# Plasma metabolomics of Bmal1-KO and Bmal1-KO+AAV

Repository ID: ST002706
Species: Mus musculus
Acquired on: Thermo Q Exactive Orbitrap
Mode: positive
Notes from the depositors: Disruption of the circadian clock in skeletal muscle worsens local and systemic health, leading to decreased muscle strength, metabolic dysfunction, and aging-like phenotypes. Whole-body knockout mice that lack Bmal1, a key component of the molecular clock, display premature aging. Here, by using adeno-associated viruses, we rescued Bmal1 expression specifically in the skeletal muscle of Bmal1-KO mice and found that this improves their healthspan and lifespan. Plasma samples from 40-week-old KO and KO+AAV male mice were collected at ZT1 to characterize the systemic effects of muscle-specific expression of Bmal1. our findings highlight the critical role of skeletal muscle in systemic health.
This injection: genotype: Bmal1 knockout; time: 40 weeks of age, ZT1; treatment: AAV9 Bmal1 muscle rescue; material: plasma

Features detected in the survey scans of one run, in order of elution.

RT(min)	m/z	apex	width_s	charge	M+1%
6.40	83.038	1.1e5	3	-	-
6.40	141.054	2.5e5	3	1	8
6.41	238.070	1.9e5	3	1	11
6.41	176.070	1.1e5	3	-	-
6.41	188.091	1.6e5	3	-	-
6.42	108.081	9.3e5	4	1	8
6.43	169.097	3.9e5	3	1	7
6.43	359.144	2.7e5	3	1	17
6.43	364.099	2.2e5	3	1	15
6.44	342.117	4.3e5	3	1	19
6.45	328.138	8.2e5	4	1	18
6.45	212.091	3.8e5	3	1	10
6.45	310.127	1.4e5	4	1	15
6.46	148.018	1.2e5	74	-	-
6.48	128.107	2.4e5	3	1	9
6.50	178.089	2.9e5	3	1	8
6.50	222.079	2.2e5	3	1	11
6.52	141.054	1.5e5	3	-	-
6.52	334.112	1.0e5	2	-	-
6.53	88.024	5.2e5	73	-	-
6.54	153.040	1.8e5	3	-	-
6.55	146.117	2.1e5	7	1	8
6.58	136.076	2.3e5	3	1	7
6.58	231.073	1.2e5	2	1	14
6.58	163.086	1.1e5	3	1	14
6.58	123.080	3.2e5	12	1	5
6.60	160.096	8.1e5	3	1	6
6.60	231.133	2.4e5	3	1	10
6.60	100.076	3.5e5	3	1	7
6.60	182.078	2.5e5	3	-	-
6.62	143.070	2.0e5	3	-	-
6.62	125.060	1.2e5	6	-	-
6.63	285.082	2.6e5	2	1	10
6.63	153.040	2.5e5	2	-	-
6.64	140.107	4.8e5	8	1	8
6.64	313.139	1.7e5	2	1	16
6.64	194.117	6.7e5	15	-	-
6.64	158.081	1.7e5	3	-	-
6.67	275.032	2.1e5	3	1	10
6.67	185.128	2.7e5	2	1	10
6.67	144.102	1.5e5	3	-	-
6.68	271.074	1.2e5	9	-	-
6.69	303.070	2.2e5	2	1	14
6.70	338.086	3.0e5	2	1	17
6.71	243.096	2.5e5	2	1	14
6.71	99.044	2.0e5	24	-	-
6.71	265.079	8.1e5	2	1	11
6.71	117.055	3.8e5	3	1	6
6.71	170.544	2.2e5	2	2	16
6.71	185.116	1.2e5	16	-	-
6.72	159.054	1.4e5	2	2	13
6.72	262.164	9.6e5	2	1	13
6.72	284.146	1.8e5	2	-	-
6.73	145.086	1.4e5	3	-	-
6.73	212.073	1.2e5	3	-	-
6.73	196.042	1.2e5	2	-	-
6.73	166.050	7.3e5	3	1	9
6.73	302.170	1.7e5	3	1	15
6.73	257.146	1.5e5	5	1	11
6.73	206.042	1.4e5	2	-	-
6.73	285.082	1.2e5	3	-	-
6.75	82.538	8.2e5	230	-	-
6.75	224.110	3.8e5	3	1	12
6.75	300.118	1.5e5	3	1	13
6.75	221.091	5.4e5	3	1	12
6.75	240.120	3.0e5	3	1	13
6.76	219.098	1.2e5	3	-	-
6.77	137.046	1.5e5	2	-	-
6.77	298.114	3.7e5	3	1	12
6.77	166.072	1.2e5	2	-	-
6.78	168.065	3.5e5	3	1	9
6.78	320.095	2.8e5	2	1	13
6.78	344.097	1.9e5	2	1	16
6.78	336.069	1.7e5	3	1	12
6.78	437.174	1.7e5	2	1	18
6.79	250.093	6.1e5	2	1	10
6.79	340.102	2.1e5	2	1	18
6.80	106.065	7.7e5	3	1	6
6.80	170.063	1.4e5	3	-	-
6.81	367.149	1.8e5	3	1	22
6.81	321.059	1.2e5	2	1	14
6.82	151.061	1.8e5	2	-	-
6.82	305.085	1.8e5	3	1	13
6.82	283.103	1.2e5	2	1	13
6.82	422.163	1.1e5	2	1	19
6.82	202.143	1.4e5	3	-	-
6.83	146.117	5.5e5	3	1	7
6.83	227.102	3.6e5	3	1	10
6.83	246.042	1.2e5	3	-	-
6.85	240.101	4.7e5	2	1	18
6.85	217.154	1.8e5	2	1	9
6.86	247.166	3.0e5	10	1	13
6.86	124.087	1.1e5	58	-	-
6.90	256.128	6.0e5	4	1	13
6.90	237.086	1.1e5	3	-	-
6.91	269.112	1.1e5	3	1	16
6.92	154.061	3.1e5	2	1	5
6.92	286.102	2.3e5	2	1	13
6.92	308.084	1.1e5	3	1	15
6.92	324.058	1.1e5	3	-	-
